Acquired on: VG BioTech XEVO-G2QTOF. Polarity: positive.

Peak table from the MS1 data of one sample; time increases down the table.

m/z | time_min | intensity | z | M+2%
182.986 | 8.12 | 6.0e2 | - | -
139.989 | 8.12 | 3.9e2 | - | -
169.978 | 8.12 | 3.3e2 | - | -
113.016 | 8.14 | 3.5e2 | - | -
182.986 | 8.15 | 5.7e2 | - | -
171.994 | 8.15 | 3.3e2 | - | -
113.965 | 8.15 | 2.7e2 | - | -
154.990 | 8.16 | 5.1e2 | - | -
154.992 | 8.19 | 5.4e2 | - | -
159.969 | 8.19 | 2.9e2 | - | -
110.520 | 8.20 | 3.3e2 | - | -
199.989 | 8.20 | 3.5e2 | - | -
182.965 | 8.20 | 2.7e2 | - | -
110.522 | 8.21 | 3.8e2 | - | -
199.989 | 8.22 | 4.2e2 | - | -
154.987 | 8.22 | 3.0e2 | - | -
137.987 | 8.22 | 3.0e2 | - | -
128.950 | 8.23 | 3.9e2 | - | -
186.981 | 8.23 | 3.5e2 | - | -
113.962 | 8.24 | 3.6e2 | - | -
169.977 | 8.24 | 3.4e2 | - | -
110.522 | 8.24 | 2.9e2 | - | -
109.022 | 8.25 | 2.6e2 | - | -
113.017 | 8.25 | 2.8e2 | - | -
223.992 | 8.26 | 2.8e2 | - | -
112.519 | 8.26 | 3.4e2 | - | -
110.521 | 8.26 | 4.2e2 | - | -
182.985 | 8.27 | 5.0e2 | - | -
139.986 | 8.27 | 3.0e2 | - | -
169.979 | 8.27 | 2.9e2 | - | -
128.951 | 8.27 | 3.6e2 | - | -
158.003 | 8.28 | 3.5e2 | - | -
182.988 | 8.28 | 5.9e2 | - | -
182.983 | 8.29 | 4.9e2 | - | -
139.988 | 8.29 | 3.4e2 | - | -
113.964 | 8.29 | 3.0e2 | - | -
141.959 | 8.30 | 4.4e2 | - | -
139.990 | 8.30 | 2.8e2 | - | -
159.965 | 8.33 | 2.6e2 | - | -
141.960 | 8.33 | 4.8e2 | - | -
186.982 | 8.33 | 3.8e2 | - | -
109.519 | 8.33 | 2.6e2 | - | -
158.003 | 8.35 | 3.1e2 | - | -
139.986 | 8.35 | 4.4e2 | - | -
186.980 | 8.35 | 4.1e2 | - | -
130.964 | 8.35 | 5.2e2 | - | -
111.521 | 8.35 | 5.0e2 | - | -
154.989 | 8.35 | 3.6e2 | - | -
137.988 | 8.36 | 2.7e2 | - | -
171.150 | 8.36 | 2.8e2 | - | -
113.017 | 8.37 | 3.2e2 | - | -
169.977 | 8.37 | 3.0e2 | - | -
111.522 | 8.37 | 4.0e2 | - | -
199.989 | 8.37 | 3.9e2 | - | -
184.989 | 8.37 | 4.7e2 | - | -
113.964 | 8.38 | 3.1e2 | - | -
223.987 | 8.38 | 3.1e2 | - | -
159.964 | 8.38 | 2.8e2 | - | -
139.987 | 8.39 | 3.7e2 | - | -
112.518 | 8.39 | 2.7e2 | - | -
139.989 | 8.39 | 3.7e2 | - | -
139.986 | 8.40 | 3.1e2 | - | -
137.986 | 8.41 | 2.9e2 | - | -
111.521 | 8.41 | 5.2e2 | - | -
141.958 | 8.41 | 4.8e2 | - | -
169.979 | 8.41 | 3.7e2 | - | -
113.963 | 8.41 | 3.3e2 | - | -
111.524 | 8.41 | 2.7e2 | - | -
109.520 | 8.41 | 2.7e2 | - | -
199.985 | 8.43 | 3.0e2 | - | -
129.131 | 8.44 | 3.6e2 | - | -
139.987 | 8.44 | 3.7e2 | - | -
110.520 | 8.45 | 4.1e2 | - | -
158.003 | 8.45 | 3.7e2 | - | -
186.979 | 8.45 | 3.3e2 | - | -
112.517 | 8.45 | 3.7e2 | - | -
154.990 | 8.46 | 4.8e2 | - | -
182.981 | 8.46 | 2.7e2 | - | -
139.986 | 8.46 | 2.6e2 | - | -
186.983 | 8.47 | 3.5e2 | - | -
129.128 | 8.47 | 6.1e2 | - | -
171.992 | 8.47 | 2.8e2 | - | -
171.148 | 8.48 | 2.6e2 | - | -
199.989 | 8.49 | 3.7e2 | - | -
325.235 | 8.49 | 3.3e2 | - | -
110.522 | 8.49 | 3.0e2 | - | -
113.964 | 8.51 | 2.8e2 | - | -
171.991 | 8.51 | 2.8e2 | - | -
186.984 | 8.51 | 2.7e2 | - | -
112.520 | 8.52 | 3.1e2 | - | -
171.149 | 8.52 | 2.8e2 | - | -
110.520 | 8.53 | 4.1e2 | - | -
113.017 | 8.53 | 4.3e2 | - | -
158.002 | 8.53 | 4.1e2 | - | -
141.958 | 8.54 | 4.9e2 | - | -
137.989 | 8.54 | 2.9e2 | - | -
110.522 | 8.55 | 3.2e2 | - | -
130.965 | 8.55 | 3.0e2 | - | -
158.004 | 8.55 | 3.2e2 | - | -
112.518 | 8.55 | 3.0e2 | - | -
111.521 | 8.55 | 5.5e2 | - | -
199.988 | 8.56 | 3.0e2 | - | -
159.968 | 8.56 | 2.6e2 | - | -
113.016 | 8.56 | 4.6e2 | - | -
128.952 | 8.57 | 3.3e2 | - | -
141.960 | 8.57 | 3.4e2 | - | -
113.963 | 8.57 | 3.6e2 | - | -
169.977 | 8.58 | 2.8e2 | - | -
139.987 | 8.59 | 5.0e2 | - | -
109.022 | 8.59 | 3.1e2 | - | -
141.958 | 8.59 | 4.0e2 | - | -
199.990 | 8.59 | 2.8e2 | - | -
110.520 | 8.60 | 5.3e2 | - | -
113.016 | 8.60 | 3.0e2 | - | -
199.985 | 8.60 | 3.5e2 | - | -
159.965 | 8.61 | 2.8e2 | - | -
141.960 | 8.61 | 3.7e2 | - | -
113.020 | 8.61 | 4.0e2 | - | -
199.989 | 8.62 | 3.5e2 | - | -
171.150 | 8.62 | 2.7e2 | - | -
128.950 | 8.62 | 3.5e2 | - | -
111.524 | 8.62 | 4.1e2 | - | -
154.990 | 8.62 | 4.1e2 | - | -
113.016 | 8.63 | 3.4e2 | - | -
113.964 | 8.64 | 2.7e2 | - | -
130.966 | 8.64 | 4.7e2 | - | -
110.522 | 8.64 | 3.7e2 | - | -
141.958 | 8.65 | 4.3e2 | - | -
182.985 | 8.65 | 6.2e2 | - | -
128.951 | 8.66 | 2.8e2 | - | -
113.016 | 8.67 | 3.6e2 | - | -
220.177 | 8.67 | 3.8e2 | - | -
186.977 | 8.67 | 2.9e2 | - | -
111.117 | 8.67 | 3.2e2 | - | -
182.983 | 8.68 | 5.1e2 | 1 | -
158.002 | 8.68 | 3.3e2 | - | -
154.989 | 8.69 | 3.2e2 | - | -
112.519 | 8.70 | 3.0e2 | - | -
199.169 | 8.70 | 3.7e2 | - | -
111.116 | 8.71 | 4.8e2 | - | -
182.988 | 8.71 | 4.1e2 | - | -
219.170 | 8.71 | 4.2e2 | - | -
154.991 | 8.72 | 3.7e2 | - | -
109.025 | 8.72 | 2.8e2 | - | -
112.518 | 8.72 | 4.0e2 | - | -
158.004 | 8.72 | 2.7e2 | - | -
219.174 | 8.72 | 3.4e2 | - | -
182.982 | 8.73 | 3.9e2 | - | -
141.959 | 8.74 | 4.0e2 | - | -
110.521 | 8.74 | 3.5e2 | - | -
128.952 | 8.74 | 3.1e2 | - | -
158.000 | 8.74 | 3.0e2 | - | -
111.520 | 8.74 | 6.1e2 | - | -
113.017 | 8.75 | 3.7e2 | - | -
223.992 | 8.76 | 3.0e2 | - | -
186.982 | 8.76 | 3.5e2 | - | -
141.961 | 8.76 | 4.3e2 | - | -
113.964 | 8.76 | 3.5e2 | - | -
141.958 | 8.77 | 4.4e2 | - | -
110.521 | 8.77 | 4.1e2 | - | -
154.994 | 8.77 | 3.3e2 | - | -
169.977 | 8.78 | 3.1e2 | - | -
137.989 | 8.78 | 2.8e2 | - | -
182.986 | 8.78 | 6.1e2 | 1 | -
113.015 | 8.78 | 4.1e2 | - | -
171.150 | 8.79 | 3.5e2 | - | -
139.988 | 8.79 | 3.9e2 | - | -
113.016 | 8.80 | 4.1e2 | - | -
100.509 | 8.80 | 3.7e2 | - | -
158.003 | 8.81 | 3.1e2 | - | -
199.988 | 8.81 | 3.4e2 | - | -
113.965 | 8.81 | 2.9e2 | - | -
139.992 | 8.82 | 3.2e2 | - | -
139.988 | 8.83 | 4.2e2 | - | -
141.958 | 8.84 | 4.1e2 | - | -
158.001 | 8.84 | 3.1e2 | - | -
241.883 | 8.84 | 3.1e2 | - | -
141.960 | 8.85 | 3.0e2 | 1 | -
141.985 | 8.85 | 2.6e2 | - | -
199.985 | 8.85 | 4.0e2 | - | -
112.519 | 8.85 | 4.0e2 | - | -
171.994 | 8.86 | 2.7e2 | - | -
141.985 | 8.86 | 2.9e2 | - | -
186.979 | 8.86 | 2.7e2 | - | -
130.967 | 8.87 | 4.5e2 | - | -
113.015 | 8.87 | 3.8e2 | - | -
113.964 | 8.87 | 2.6e2 | - | -
182.986 | 8.88 | 5.9e2 | - | -
110.523 | 8.89 | 3.7e2 | - | -
223.991 | 8.89 | 3.2e2 | - | -
199.988 | 8.90 | 3.0e2 | - | -
171.150 | 8.90 | 2.9e2 | - | -
171.994 | 8.90 | 2.6e2 | - | -
223.986 | 8.91 | 2.7e2 | - | -
141.958 | 8.91 | 3.9e2 | - | -
186.982 | 8.93 | 3.4e2 | - | -
110.521 | 8.93 | 3.3e2 | - | -
112.519 | 8.95 | 4.0e2 | - | -
100.511 | 8.95 | 2.8e2 | - | -
139.988 | 8.95 | 4.7e2 | - | -
109.021 | 8.95 | 2.8e2 | - | -
141.960 | 8.95 | 4.2e2 | - | -
199.988 | 8.96 | 2.6e2 | - | -
223.987 | 8.96 | 2.7e2 | - | -
109.521 | 8.96 | 2.6e2 | - | -
113.017 | 8.96 | 5.2e2 | - | -
375.211 | 8.96 | 2.8e2 | - | -
141.957 | 8.97 | 5.2e2 | - | -
199.988 | 8.97 | 2.6e2 | - | -
182.988 | 8.97 | 4.1e2 | - | -
186.981 | 8.97 | 3.7e2 | - | -
171.148 | 8.97 | 2.9e2 | - | -
154.991 | 8.98 | 4.2e2 | - | -
113.963 | 8.98 | 2.6e2 | - | -
355.295 | 8.99 | 2.7e2 | - | -
110.520 | 9.00 | 3.4e2 | - | -
375.211 | 9.00 | 3.0e2 | - | -
141.960 | 9.00 | 4.1e2 | - | -
159.968 | 9.00 | 2.7e2 | - | -
112.519 | 9.01 | 2.9e2 | - | -
368.297 | 9.01 | 5.7e2 | - | -
182.985 | 9.02 | 4.8e2 | - | -
186.981 | 9.02 | 3.6e2 | - | -
110.523 | 9.03 | 2.9e2 | - | -
140.996 | 9.03 | 3.1e2 | - | -
354.280 | 9.04 | 3.3e2 | - | -
141.960 | 9.05 | 3.7e2 | - | -
130.964 | 9.05 | 3.0e2 | - | -
171.995 | 9.05 | 3.0e2 | - | -
139.987 | 9.06 | 5.0e2 | - | -
111.523 | 9.06 | 4.8e2 | - | -
186.981 | 9.06 | 4.9e2 | - | -
158.003 | 9.06 | 2.7e2 | - | -
354.282 | 9.07 | 3.7e2 | - | -
130.970 | 9.07 | 2.6e2 | - | -
141.960 | 9.07 | 3.4e2 | - | -
182.985 | 9.07 | 4.7e2 | - | -
128.951 | 9.07 | 3.2e2 | - | -
137.987 | 9.08 | 3.1e2 | - | -
110.522 | 9.08 | 2.9e2 | - | -
112.520 | 9.09 | 4.4e2 | - | -
354.289 | 9.09 | 3.3e2 | - | -
113.016 | 9.09 | 4.8e2 | - | -
112.516 | 9.09 | 3.1e2 | - | -
113.964 | 9.09 | 3.2e2 | - | -
131.535 | 9.10 | 2.6e2 | - | -
195.993 | 9.10 | 2.6e2 | - | -
110.521 | 9.10 | 3.6e2 | - | -
141.982 | 9.11 | 3.1e2 | - | -
223.989 | 9.11 | 3.8e2 | - | -
182.986 | 9.12 | 5.8e2 | - | -
186.984 | 9.12 | 3.0e2 | - | -
241.882 | 9.12 | 2.6e2 | - | -
141.960 | 9.12 | 4.6e2 | - | -
182.961 | 9.12 | 3.3e2 | 1 | -
158.002 | 9.13 | 3.8e2 | - | -
110.523 | 9.14 | 3.4e2 | - | -
154.990 | 9.15 | 3.3e2 | - | -
112.519 | 9.15 | 4.9e2 | - | -
199.994 | 9.15 | 3.0e2 | - | -
113.017 | 9.16 | 4.8e2 | - | -
140.992 | 9.16 | 2.9e2 | - | -
141.959 | 9.16 | 4.2e2 | - | -
131.539 | 9.18 | 2.7e2 | - | -
199.987 | 9.18 | 2.8e2 | - | -
154.991 | 9.19 | 3.4e2 | - | -
182.961 | 9.21 | 3.3e2 | - | -
186.985 | 9.22 | 4.2e2 | - | -
182.965 | 9.22 | 2.8e2 | - | -
113.017 | 9.23 | 3.9e2 | - | -
223.991 | 9.23 | 3.7e2 | - | -
223.987 | 9.24 | 3.2e2 | - | -
113.019 | 9.24 | 2.6e2 | - | -
159.968 | 9.24 | 3.0e2 | - | -
113.013 | 9.26 | 2.8e2 | - | -
130.967 | 9.26 | 3.3e2 | - | -
128.950 | 9.26 | 2.8e2 | - | -
186.982 | 9.26 | 4.2e2 | - | -
141.984 | 9.26 | 2.6e2 | - | -
139.988 | 9.27 | 5.5e2 | - | -
141.959 | 9.28 | 4.0e2 | - | -
130.008 | 9.28 | 2.7e2 | - | -
112.519 | 9.28 | 3.8e2 | - | -
140.998 | 9.29 | 2.6e2 | - | -
143.961 | 9.29 | 2.6e2 | - | -
154.990 | 9.31 | 2.8e2 | - | -
141.962 | 9.32 | 2.9e2 | - | -
141.957 | 9.32 | 3.4e2 | - | -
110.520 | 9.32 | 2.8e2 | - | -
182.962 | 9.33 | 2.6e2 | - | -
140.994 | 9.33 | 2.8e2 | - | -
110.522 | 9.34 | 4.3e2 | - | -
171.149 | 9.34 | 3.3e2 | - | -
158.002 | 9.35 | 2.8e2 | - | -
113.018 | 9.35 | 3.3e2 | - | -
113.963 | 9.35 | 3.1e2 | - | -
141.960 | 9.35 | 2.9e2 | - | -
182.962 | 9.36 | 2.7e2 | - | -
112.518 | 9.37 | 3.7e2 | - | -
112.522 | 9.37 | 4.4e2 | - | -
141.959 | 9.37 | 5.1e2 | - | -
140.997 | 9.37 | 2.8e2 | - | -
182.990 | 9.38 | 4.3e2 | - | -
113.016 | 9.38 | 4.2e2 | - | -
171.150 | 9.38 | 3.1e2 | - | -
223.988 | 9.39 | 3.4e2 | - | -
182.983 | 9.39 | 3.0e2 | - | -
130.965 | 9.40 | 3.6e2 | - | -
110.521 | 9.40 | 3.1e2 | - | -
186.982 | 9.41 | 4.1e2 | - | -
182.986 | 9.41 | 4.4e2 | - | -
186.987 | 9.42 | 2.7e2 | - | -
171.149 | 9.42 | 2.6e2 | - | -
140.995 | 9.42 | 2.7e2 | - | -
113.019 | 9.43 | 3.1e2 | - | -
186.984 | 9.43 | 3.5e2 | - | -
113.016 | 9.44 | 4.1e2 | - | -
112.517 | 9.44 | 2.9e2 | - | -
201.205 | 9.45 | 3.4e2 | - | -
182.983 | 9.45 | 3.7e2 | - | -
186.982 | 9.46 | 4.3e2 | - | -
154.991 | 9.47 | 3.1e2 | - | -
141.958 | 9.47 | 4.3e2 | - | -
130.968 | 9.47 | 3.4e2 | - | -
110.521 | 9.47 | 3.2e2 | - | -
182.986 | 9.48 | 5.3e2 | - | -
112.518 | 9.48 | 4.3e2 | - | -
130.965 | 9.49 | 3.5e2 | - | -
195.997 | 9.50 | 3.8e2 | - | -
112.517 | 9.50 | 4.8e2 | - | -
130.048 | 9.51 | 2.6e2 | - | -
141.959 | 9.52 | 4.3e2 | - | -
186.982 | 9.52 | 4.9e2 | - | -
130.968 | 9.52 | 3.2e2 | - | -
223.990 | 9.53 | 5.2e2 | - | -
195.993 | 9.55 | 3.3e2 | - | -
186.979 | 9.55 | 3.1e2 | - | -
113.019 | 9.56 | 3.8e2 | - | -
113.016 | 9.56 | 5.4e2 | - | -
110.521 | 9.57 | 2.9e2 | - | -
113.017 | 9.58 | 5.1e2 | - | -
130.965 | 9.59 | 2.7e2 | - | -
141.959 | 9.59 | 3.9e2 | - | -
186.981 | 9.59 | 4.4e2 | - | -
100.508 | 9.60 | 2.7e2 | - | -
186.985 | 9.60 | 3.2e2 | - | -
154.991 | 9.61 | 3.4e2 | - | -
140.996 | 9.62 | 3.4e2 | - | -
186.980 | 9.63 | 3.8e2 | - | -
112.517 | 9.63 | 4.0e2 | - | -
154.991 | 9.64 | 2.8e2 | - | -
186.983 | 9.64 | 4.3e2 | - | -
182.961 | 9.64 | 3.1e2 | - | -
141.959 | 9.64 | 3.9e2 | - | -
143.959 | 9.64 | 3.0e2 | - | -
110.519 | 9.64 | 3.1e2 | - | -
140.999 | 9.66 | 2.9e2 | - | -
223.989 | 9.66 | 4.8e2 | - | -
186.956 | 9.67 | 6.2e2 | 1 | -
112.518 | 9.68 | 5.0e2 | - | -
131.533 | 9.68 | 2.6e2 | - | -
182.989 | 9.68 | 3.7e2 | - | -
182.963 | 9.68 | 2.9e2 | - | -
140.995 | 9.69 | 3.6e2 | - | -
110.520 | 9.69 | 2.9e2 | - | -
195.993 | 9.71 | 3.3e2 | - | -
186.984 | 9.71 | 3.3e2 | - | -
182.958 | 9.74 | 2.6e2 | - | -
186.986 | 9.74 | 5.1e2 | - | -
223.988 | 9.74 | 3.5e2 | - | -
158.002 | 9.75 | 2.6e2 | - | -
154.989 | 9.75 | 3.2e2 | - | -
186.957 | 9.75 | 5.4e2 | - | -
195.994 | 9.76 | 3.7e2 | - | -
284.910 | 9.76 | 2.7e2 | - | -
182.962 | 9.76 | 3.6e2 | - | -
141.983 | 9.76 | 3.3e2 | - | -
141.959 | 9.76 | 4.7e2 | - | -
143.960 | 9.77 | 3.1e2 | - | -
223.990 | 9.77 | 3.8e2 | - | -
154.967 | 9.78 | 2.6e2 | - | -
163.112 | 9.78 | 3.2e2 | - | -
143.957 | 9.78 | 2.7e2 | - | -
112.518 | 9.79 | 4.5e2 | - | -
131.533 | 9.79 | 2.6e2 | - | -
219.174 | 9.79 | 3.0e2 | - | -
199.989 | 9.79 | 2.9e2 | - | -
140.994 | 9.79 | 2.7e2 | - | -
141.984 | 9.79 | 2.6e2 | - | -
235.174 | 9.79 | 2.9e2 | - | -
163.112 | 9.80 | 2.6e2 | - | -
235.169 | 9.81 | 3.8e2 | - | -
182.989 | 9.82 | 4.1e2 | - | -
158.003 | 9.83 | 3.5e2 | - | -
195.990 | 9.83 | 2.7e2 | - | -
182.985 | 9.84 | 3.9e2 | - | -
182.964 | 9.84 | 3.7e2 | - | -
141.983 | 9.84 | 2.6e2 | - | -
112.519 | 9.85 | 4.7e2 | - | -
182.961 | 9.85 | 3.5e2 | - | -
